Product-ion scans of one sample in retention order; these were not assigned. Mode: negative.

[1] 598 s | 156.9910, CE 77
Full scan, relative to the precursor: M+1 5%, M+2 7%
59.014:100 64.857:5 103.641:5 129.552:5 40.759:4

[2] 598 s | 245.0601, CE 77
160.082:100 61.988:61 50.998:12 214.367:12 100.523:11 59.713:11 73.212:11

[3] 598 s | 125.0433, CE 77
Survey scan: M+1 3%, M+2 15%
59.014:100 41.227:5

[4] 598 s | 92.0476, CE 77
92.048:100 65.015:11 52.019:9

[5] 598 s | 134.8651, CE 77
134.866:100 57.300:4 42.044:4 63.219:3

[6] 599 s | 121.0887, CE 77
121.089:100 114.121:13 108.106:13

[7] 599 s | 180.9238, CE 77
83.025:100 100.013:33 92.745:30 78.791:27 48.276:26 56.116:25

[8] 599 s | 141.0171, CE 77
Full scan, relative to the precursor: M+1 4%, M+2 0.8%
59.014:100

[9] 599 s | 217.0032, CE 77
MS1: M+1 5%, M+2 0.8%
59.014:100 174.993:31 217.005:9 76.057:3 141.838:3

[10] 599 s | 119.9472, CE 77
61.988:100 82.208:7 80.343:6 72.602:5 44.927:5 79.615:5

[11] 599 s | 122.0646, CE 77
76.031:100 61.989:71 122.064:24 103.047:16 83.048:14 74.058:13

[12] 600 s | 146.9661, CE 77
61.988:100 45.994:4 146.966:1

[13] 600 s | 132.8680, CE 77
132.868:100 80.770:4 51.634:4 117.632:4 88.436:3

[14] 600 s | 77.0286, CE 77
77.029:100 58.537:8 42.553:7 59.587:7

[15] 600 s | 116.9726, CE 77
99.926:100 73.030:45 43.005:41

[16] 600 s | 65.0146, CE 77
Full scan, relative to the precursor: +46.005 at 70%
65.015:100 56.209:7

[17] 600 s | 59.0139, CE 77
59.014:100

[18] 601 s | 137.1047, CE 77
137.105:100 67.002:8 61.986:8 94.981:8

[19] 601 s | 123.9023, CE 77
123.902:100 59.014:16 98.094:8 113.029:8

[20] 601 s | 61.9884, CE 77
61.988:100 45.994:7

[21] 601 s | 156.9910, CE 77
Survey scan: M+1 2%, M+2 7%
59.014:100 63.501:6 109.214:5 93.554:5 137.597:4 100.330:4 122.583:4

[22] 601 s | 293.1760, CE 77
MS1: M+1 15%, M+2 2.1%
221.154:100 220.146:47 236.106:42 274.882:15

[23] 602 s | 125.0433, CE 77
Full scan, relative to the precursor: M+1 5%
59.014:100 43.073:3

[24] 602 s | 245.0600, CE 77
160.083:100 61.988:55 95.600:11 65.306:11 62.149:10 66.694:10

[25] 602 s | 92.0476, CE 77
92.048:100 65.015:25 40.053:11 87.082:10

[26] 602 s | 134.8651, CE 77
134.866:100 86.542:5 102.108:4 74.938:4 52.452:4 54.283:4

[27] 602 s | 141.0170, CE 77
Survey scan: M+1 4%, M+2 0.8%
59.014:100 141.018:1

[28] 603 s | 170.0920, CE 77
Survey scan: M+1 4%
133.621:100 153.065:96 170.092:94 43.978:80 57.338:79 91.619:78 98.224:77

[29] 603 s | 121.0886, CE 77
121.089:100 118.893:12 63.054:10

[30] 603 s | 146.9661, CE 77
61.988:100 45.994:4 146.966:1

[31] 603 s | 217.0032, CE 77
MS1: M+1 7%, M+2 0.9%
59.014:100 174.993:29 217.004:8 196.824:3 102.000:3

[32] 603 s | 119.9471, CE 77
61.988:100 72.224:7 86.054:7

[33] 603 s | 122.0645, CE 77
76.032:100 61.989:53 122.064:13 58.903:10

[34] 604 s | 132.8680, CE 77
132.868:100 60.274:5 118.817:4 86.249:4

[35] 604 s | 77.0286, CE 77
77.029:100 45.678:7

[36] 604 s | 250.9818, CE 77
70.391:100 75.531:97 51.647:95 143.790:92 69.305:90 54.399:86 112.785:85

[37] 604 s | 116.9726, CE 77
99.926:100 73.030:43 92.947:36 67.014:33

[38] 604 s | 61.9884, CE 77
61.988:100 45.994:6

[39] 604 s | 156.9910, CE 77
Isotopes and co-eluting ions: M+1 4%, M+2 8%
59.014:100 88.714:5 127.859:5 42.120:5 129.683:5

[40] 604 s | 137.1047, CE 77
137.105:100 86.957:9 71.030:9

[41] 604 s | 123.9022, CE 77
123.902:100 42.319:9 85.026:8 63.404:8 70.106:8 41.475:8 55.565:7 73.166:7 43.849:7

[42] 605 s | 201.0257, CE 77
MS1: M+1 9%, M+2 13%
59.014:100 201.026:8 157.036:7 144.182:2

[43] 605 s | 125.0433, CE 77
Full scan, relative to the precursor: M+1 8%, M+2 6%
59.014:100 56.718:11 70.396:11

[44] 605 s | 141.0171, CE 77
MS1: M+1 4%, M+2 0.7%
59.014:100

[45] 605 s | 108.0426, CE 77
77.029:100 108.043:51 75.994:2 77.890:2

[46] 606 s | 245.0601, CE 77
160.083:100 61.988:56 143.056:19 98.063:12 107.023:8 82.040:7 71.990:7

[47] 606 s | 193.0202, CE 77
61.988:100 108.043:12 120.278:3 161.326:3 77.028:3 66.460:3 75.330:3 51.570:3 46.371:3

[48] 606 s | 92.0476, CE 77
92.048:100 65.015:18

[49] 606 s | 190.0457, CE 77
108.043:100 77.029:31 121.142:7 77.976:6

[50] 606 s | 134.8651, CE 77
134.866:100 42.187:5 77.595:4

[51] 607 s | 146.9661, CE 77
61.988:100 45.994:4

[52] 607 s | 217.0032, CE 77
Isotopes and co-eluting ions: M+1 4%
59.014:100 174.993:27 217.004:8 77.010:3 102.960:3

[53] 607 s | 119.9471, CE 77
61.988:100 113.479:9 71.472:9

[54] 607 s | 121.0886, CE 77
121.089:100 112.418:14 64.140:13 58.180:13 68.127:12 48.774:12

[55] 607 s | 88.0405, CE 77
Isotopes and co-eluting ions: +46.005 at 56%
88.041:100 67.677:16

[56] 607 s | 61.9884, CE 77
61.988:100 45.994:7

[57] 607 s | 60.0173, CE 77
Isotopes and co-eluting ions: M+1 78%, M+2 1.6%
60.017:100

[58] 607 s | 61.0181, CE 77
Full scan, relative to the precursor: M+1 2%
61.018:100

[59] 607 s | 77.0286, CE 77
77.029:100 43.333:5 74.848:5 43.982:5 56.059:5 55.191:4

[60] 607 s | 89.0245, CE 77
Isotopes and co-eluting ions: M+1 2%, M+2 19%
89.024:100 43.019:28

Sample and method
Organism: Escherichia coli
Instrument: Thermo Orbitrap Exploris 240
Strain: clinical isolate
Time: 2 h
Dose: 4x MIC
Material: bacterial cell pellet
Study: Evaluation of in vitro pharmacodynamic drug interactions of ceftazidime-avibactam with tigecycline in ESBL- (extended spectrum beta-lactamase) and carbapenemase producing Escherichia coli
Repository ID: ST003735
